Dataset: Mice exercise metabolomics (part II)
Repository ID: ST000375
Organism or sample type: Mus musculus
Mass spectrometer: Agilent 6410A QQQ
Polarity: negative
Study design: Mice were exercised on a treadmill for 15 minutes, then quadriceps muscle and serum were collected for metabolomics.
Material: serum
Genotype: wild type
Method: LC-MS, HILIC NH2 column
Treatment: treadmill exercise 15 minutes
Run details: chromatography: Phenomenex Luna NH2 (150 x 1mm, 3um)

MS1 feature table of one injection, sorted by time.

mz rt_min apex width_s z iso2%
238.860 15.47 1.1e3 8 - -
447.231 15.49 1.3e3 4 - -
461.260 15.49 8.5e2 11 - -
343.213 15.50 1.0e3 10 - -
389.183 15.52 2.0e3 7 - -
375.171 15.54 1.6e3 12 - -
199.807 15.55 1.3e3 38 - -
315.183 15.55 1.3e3 9 - -
304.779 15.55 1.1e3 37 - -
258.921 15.57 1.1e3 35 - -
141.020 15.59 1.0e3 34 - -
325.019 15.60 2.0e3 11 - -
261.059 15.60 1.5e3 24 - -
331.110 15.60 1.1e3 23 - -
263.050 15.60 8.5e2 11 - -
197.810 15.62 2.6e3 36 - -
112.898 15.62 1.2e3 35 - -
176.051 15.62 1.0e3 11 - -
208.937 15.64 1.9e3 43 - -
310.796 15.64 1.5e3 11 - -
272.094 15.64 1.1e3 16 - -
997.012 15.64 9.7e2 6 - -
304.067 15.64 8.4e2 15 - -
134.897 15.65 3.0e3 36 - -
134.932 15.65 1.2e3 7 - -
228.853 15.65 8.5e2 8 - -
168.915 15.65 8.3e2 19 - -
274.056 15.67 1.6e3 39 - -
154.947 15.70 3.6e3 24 1 -
220.889 15.70 1.7e3 21 - -
489.279 15.70 1.0e3 23 - -
176.047 15.72 1.4e3 27 - -
259.129 15.72 1.1e3 8 - -
433.296 15.72 1.1e3 27 - -
203.071 15.72 9.6e2 10 - -
225.102 15.74 1.1e3 12 - -
345.093 15.75 1.2e3 10 - -
288.912 15.75 9.0e2 23 - -
318.075 15.75 8.9e2 14 - -
283.266 15.77 2.1e3 34 - -
245.112 15.77 1.1e3 6 - -
263.054 15.77 8.7e2 7 - -
232.926 15.79 2.6e3 52 - -
220.891 15.79 1.7e3 17 - -
285.103 15.79 1.4e3 15 - -
339.037 15.79 1.3e3 43 - -
263.115 15.79 1.1e3 10 - -
230.850 15.79 1.1e3 26 - -
192.959 15.79 9.4e2 32 - -
327.019 15.79 8.9e2 38 - -
312.796 15.79 8.7e2 18 - -
192.906 15.79 8.4e2 41 - -
325.024 15.80 2.0e3 21 - -
330.081 15.80 1.3e3 12 - -
248.044 15.80 1.3e3 14 - -
310.799 15.80 1.2e3 17 - -
470.259 15.80 1.1e3 26 - -
136.895 15.80 1.1e3 35 - -
206.872 15.80 9.9e2 24 - -
399.105 15.80 9.8e2 8 - -
94.984 15.80 9.4e2 110 - -
116.964 15.82 1.5e3 31 - -
487.287 15.84 1.8e3 33 - -
325.170 15.84 1.4e3 13 - -
250.981 15.84 9.8e2 51 - -
173.960 15.84 9.0e2 28 - -
293.116 15.84 8.6e2 7 - -
154.948 15.85 3.8e3 9 - -
258.926 15.85 8.9e2 15 - -
188.059 15.89 2.7e3 9 - -
188.906 15.89 1.6e3 49 - -
286.915 15.89 1.6e3 13 - -
162.842 15.89 1.4e3 38 - -
243.163 15.90 1.2e3 5 - -
294.822 15.90 1.2e3 26 - -
312.792 15.90 8.7e2 12 - -
168.914 15.90 8.6e2 16 - -
130.054 15.92 2.7e3 6 - -
156.915 15.94 9.0e2 13 - -
215.133 15.95 3.4e3 7 - -
211.059 15.95 2.2e3 9 - -
261.062 15.95 1.2e3 8 - -
238.980 15.95 1.0e3 7 - -
124.010 15.95 9.1e2 38 - -
285.107 15.97 1.2e3 7 - -
217.108 15.97 1.2e3 6 - -
307.086 16.00 1.2e3 7 - -
134.937 16.00 1.1e3 22 - -
294.831 16.02 1.0e3 15 - -
236.872 16.04 3.3e3 14 - -
148.044 16.04 1.1e3 7 - -
313.054 16.05 2.2e3 6 - -
220.897 16.05 1.7e3 16 - -
71.024 16.07 2.6e3 8 - -
177.051 16.07 1.9e3 6 - -
197.820 16.07 1.6e3 8 - -
188.913 16.07 1.3e3 22 - -
117.028 16.07 1.2e3 7 - -
285.111 16.07 1.1e3 8 - -
230.857 16.07 8.5e2 5 - -
135.039 16.09 4.1e3 10 - -
248.984 16.09 3.9e3 11 - -
255.244 16.09 3.8e3 10 - -
600.119 16.09 2.5e3 10 1 -
74.034 16.09 2.3e3 8 - -
170.980 16.09 1.7e3 7 - -
136.036 16.09 1.4e3 11 - -
228.858 16.09 9.2e2 12 - -
237.000 16.10 1.1e3 8 - -
629.141 16.10 1.0e3 8 - -
72.978 16.10 9.6e2 22 - -
697.993 16.10 9.4e2 8 - -
279.046 16.10 9.3e2 4 - -
624.057 16.12 3.5e3 8 1 13
116.973 16.12 1.4e3 7 - -
138.952 16.12 1.3e3 11 - -
997.016 16.12 1.3e3 73 - -
210.030 16.12 9.7e2 7 - -
154.956 16.14 3.1e3 9 - -
564.072 16.14 1.1e3 8 - -
536.081 16.14 8.5e2 7 - -
112.052 16.15 1.8e3 6 - -
61.002 16.15 1.5e3 19 - -
610.043 16.15 1.3e3 10 - -
188.993 16.17 1.3e3 8 - -
171.147 16.17 1.1e3 13 - -
230.859 16.17 9.8e2 8 - -
94.989 16.20 1.2e3 13 - -
136.944 16.20 1.1e3 17 - -
503.281 16.20 1.1e3 14 - -
238.868 16.20 8.6e2 6 - -
644.034 16.22 4.0e3 7 1 16
304.950 16.22 2.1e3 5 - -
345.099 16.22 1.1e3 7 - -
376.882 16.22 1.0e3 7 - -
300.057 16.22 1.0e3 11 - -
717.965 16.22 8.5e2 8 - -
248.978 16.24 3.8e3 24 - -
286.974 16.24 1.4e3 10 - -
141.025 16.24 8.9e2 10 - -
230.021 16.25 2.2e3 7 - -
171.012 16.25 1.7e3 7 - -
248.050 16.25 1.1e3 12 - -
489.280 16.25 9.7e2 28 1 -
134.932 16.25 8.9e2 7 - -
249.045 16.29 3.7e3 10 - -
78.965 16.29 1.5e3 6 - -
129.026 16.29 9.6e2 7 - -
358.098 16.29 9.2e2 17 - -
263.055 16.29 8.9e2 21 - -
259.027 16.30 3.3e3 11 - -
264.049 16.30 1.4e3 8 - -
125.006 16.30 1.4e3 6 - -
211.007 16.30 1.3e3 9 - -
349.051 16.30 1.2e3 9 - -
115.083 16.30 9.3e2 7 - -
197.813 16.32 1.6e3 12 - -
230.852 16.32 9.6e2 18 - -
784.153 16.34 3.1e3 9 1 -
157.133 16.34 1.6e3 21 - -
822.107 16.34 1.3e3 8 1 -
193.062 16.34 8.9e2 11 - -
425.086 16.35 2.7e3 9 1 -
127.083 16.35 2.5e3 8 - -
463.042 16.35 8.7e2 9 - -
603.007 16.37 2.0e3 9 1 -
261.061 16.37 1.7e3 49 - -
241.148 16.37 9.2e2 6 - -
463.037 16.37 8.8e2 12 - -
286.915 16.39 2.7e3 37 1 -
136.932 16.39 1.3e3 8 - -
138.981 16.39 9.3e2 6 - -
137.032 16.40 3.0e3 10 - -
283.268 16.40 2.2e3 25 1 -
118.949 16.40 1.2e3 5 - -
304.067 16.42 9.1e2 24 - -
457.971 16.42 9.0e2 5 - -
420.012 16.42 8.6e2 6 - -
344.035 16.44 1.3e3 10 - -
263.052 16.44 1.2e3 8 - -
288.913 16.44 1.0e3 16 - -
172.889 16.44 8.7e2 11 - -
276.053 16.44 8.4e2 20 - -
395.980 16.45 3.3e3 6 - -
360.005 16.45 3.1e3 6 - -
59.017 16.45 2.5e3 53 - -
397.973 16.45 1.7e3 8 - -
72.973 16.45 1.1e3 26 - -
380.008 16.45 9.6e2 5 - -
115.079 16.45 9.1e2 22 - -
236.864 16.47 2.8e3 19 - -
596.022 16.47 1.8e3 24 1 -
220.891 16.47 1.6e3 35 - -
250.982 16.47 1.1e3 14 - -
501.266 16.47 9.3e2 25 - -
310.800 16.49 1.4e3 7 - -
110.903 16.49 1.3e3 26 - -
327.017 16.49 8.5e2 20 - -
154.949 16.50 3.9e3 15 - -
325.023 16.50 1.8e3 20 - -
